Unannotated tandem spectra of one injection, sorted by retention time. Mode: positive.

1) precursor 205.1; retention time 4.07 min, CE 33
187.1 : 100 | 186.1 : 67 | 169.9 : 29 |
169.1 : 14 | 148.9 : 7 | 188.1 : 7

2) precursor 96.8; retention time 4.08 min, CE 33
96.8 : 100 | 94.9 : 1

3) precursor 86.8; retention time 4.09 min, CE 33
86.9 : 100 | 85.9 : 63

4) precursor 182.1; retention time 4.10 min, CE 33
163.0 : 100 | 134.1 : 26 | 164.1 : 13 |
133.1 : 13 | 135.1 : 11 | 149.9 : 3

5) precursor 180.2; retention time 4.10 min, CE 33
163.1 : 100 | 134.0 : 65 | 133.0 : 58 |
135.0 : 12 | 132.0 : 9 | 162.1 : 8 |
161.0 : 4

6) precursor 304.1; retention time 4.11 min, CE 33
286.9 : 100 | 286.2 : 17 | 199.3 : 15 |
285.2 : 7 | 198.6 : 5

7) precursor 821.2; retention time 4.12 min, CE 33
659.3 : 100 | 627.4 : 43 | 641.4 : 26 |
803.6 : 26 | 789.4 : 6 | 303.3 : 6 |
583.6 : 5 | 285.2 : 3

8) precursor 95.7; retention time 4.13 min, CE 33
96.0 : 100 | 94.9 : 46

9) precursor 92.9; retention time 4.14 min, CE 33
92.9 : 100 | 60.9 : 32 | 75.0 : 1

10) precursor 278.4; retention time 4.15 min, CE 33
233.1 : 100 | 234.1 : 19 | 116.9 : 16 |
90.9 : 15 | 104.9 : 14 | 155.0 : 10 |
191.0 : 10 | 205.0 : 5

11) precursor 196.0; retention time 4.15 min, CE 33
163.9 : 100 | 163.0 : 18 | 178.0 : 10 |
177.1 : 8 | 134.0 : 7 | 181.8 : 6 |
135.1 : 5 | 179.0 : 4

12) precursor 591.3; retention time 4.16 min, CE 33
278.3 : 100 | 233.2 : 3

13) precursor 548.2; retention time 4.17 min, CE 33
531.2 : 100 | 385.3 : 5

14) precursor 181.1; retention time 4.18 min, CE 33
134.0 : 100 | 133.0 : 69 | 163.1 : 29 |
135.0 : 25 | 131.9 : 7 | 162.1 : 6 |
148.9 : 5

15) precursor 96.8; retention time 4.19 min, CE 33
95.9 : 100 | 96.9 : 64

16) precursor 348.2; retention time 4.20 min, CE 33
331.1 : 100 | 313.1 : 13 | 330.5 : 12 |
209.2 : 11 | 329.2 : 3

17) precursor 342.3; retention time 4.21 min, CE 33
325.1 : 100

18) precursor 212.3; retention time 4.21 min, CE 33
195.2 : 100

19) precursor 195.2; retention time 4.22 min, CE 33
134.0 : 100 | 135.0 : 26 | 133.1 : 8

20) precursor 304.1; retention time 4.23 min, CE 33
286.8 : 100 | 199.1 : 16 | 285.3 : 6 |
286.0 : 4

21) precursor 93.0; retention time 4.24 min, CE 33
93.0 : 100 | 60.9 : 29 | 74.9 : 3

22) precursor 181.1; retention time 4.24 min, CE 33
134.0 : 100 | 133.0 : 69 | 163.0 : 27 |
135.0 : 23 | 131.9 : 7 | 161.9 : 4 |
149.0 : 3

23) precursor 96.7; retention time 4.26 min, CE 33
95.9 : 100 | 96.9 : 71

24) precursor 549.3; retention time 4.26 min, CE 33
352.1 : 100 | 190.1 : 68 | 174.0 : 28 |
351.3 : 20 | 532.1 : 14 | 172.1 : 9 |
531.5 : 9 | 530.6 : 4

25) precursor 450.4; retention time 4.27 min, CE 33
433.4 : 100

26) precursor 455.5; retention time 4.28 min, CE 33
327.4 : 100 | 411.4 : 53 | 436.5 : 20 |
367.5 : 16 | 412.4 : 15 | 385.3 : 13 |
328.4 : 12 | 437.4 : 11 | 257.1 : 9 |
386.3 : 5 | 311.3 : 5 | 239.1 : 3 |
423.5 : 3 | 438.4 : 3 | 323.3 : 3

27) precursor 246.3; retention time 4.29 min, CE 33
228.1 : 100 | 229.2 : 17 | 105.9 : 17 |
88.0 : 14 | 101.9 : 13 | 202.2 : 5

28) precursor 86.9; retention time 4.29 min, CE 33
86.8 : 100 | 68.9 : 1 | 58.9 : 1

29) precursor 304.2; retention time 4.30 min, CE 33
287.0 : 100 | 286.3 : 23 | 199.0 : 22 |
285.3 : 8

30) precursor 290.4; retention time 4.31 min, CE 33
228.2 : 100 | 229.3 : 15 | 272.3 : 12

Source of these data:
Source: Nicotiana tabacum
Strain: White Burley
Method: LC-MS positive ion mode, Thermo LTQ
Material: leaf
Study: M-CMV infected Nicotiana tabacum
Repository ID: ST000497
